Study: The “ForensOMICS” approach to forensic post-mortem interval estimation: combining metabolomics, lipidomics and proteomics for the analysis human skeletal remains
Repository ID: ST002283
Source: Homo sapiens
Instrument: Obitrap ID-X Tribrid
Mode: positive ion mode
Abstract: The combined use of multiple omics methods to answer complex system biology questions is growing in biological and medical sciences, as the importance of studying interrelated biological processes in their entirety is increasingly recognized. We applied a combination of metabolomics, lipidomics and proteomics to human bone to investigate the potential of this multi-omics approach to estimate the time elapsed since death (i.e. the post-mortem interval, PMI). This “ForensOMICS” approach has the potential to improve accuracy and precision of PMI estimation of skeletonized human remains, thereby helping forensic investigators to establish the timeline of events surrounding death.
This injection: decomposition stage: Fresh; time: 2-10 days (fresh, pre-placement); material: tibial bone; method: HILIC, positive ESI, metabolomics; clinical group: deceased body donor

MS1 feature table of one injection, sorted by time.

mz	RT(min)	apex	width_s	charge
690.455	1.88	1.5e5	3	-
541.919	1.88	1.4e5	7	-
115.198	1.88	1.3e5	4	-
110.416	1.88	1.2e5	3	-
102.298	1.88	1.1e5	5	-
302.219	1.88	1.1e5	6	-
105.526	1.88	9.9e4	2	-
642.384	1.89	4.0e5	6	1
437.373	1.89	3.9e5	5	-
673.425	1.89	3.9e5	4	-
732.545	1.89	3.6e5	5	-
967.720	1.89	2.9e5	5	-
776.571	1.89	2.9e5	6	1
848.628	1.89	2.6e5	7	-
573.356	1.89	2.3e5	3	-
804.603	1.89	2.3e5	4	-
587.422	1.89	1.9e5	5	-
650.966	1.89	1.8e5	3	-
115.196	1.89	1.2e5	5	-
329.231	1.89	1.2e5	6	-
766.529	1.89	1.1e5	3	-
115.308	1.89	1.0e5	5	-
214.179	1.89	9.8e4	3	-
102.300	1.89	9.6e4	5	-
115.310	1.89	9.4e4	3	-
299.200	1.89	9.0e4	3	-
107.190	1.89	8.4e4	3	-
557.447	1.89	8.3e4	5	-
102.410	1.89	7.0e4	4	-
131.850	1.89	6.7e4	2	-
519.041	1.90	3.0e5	3	-
344.242	1.91	1.5e5	9	-
333.205	1.91	1.1e5	7	-
980.592	1.92	3.9e5	5	1
499.313	1.92	3.0e5	4	2
749.538	1.92	2.6e5	4	-
504.319	1.92	2.0e5	3	-
892.653	1.92	2.0e5	5	-
628.368	1.92	1.8e5	5	-
595.872	1.92	1.6e5	2	-
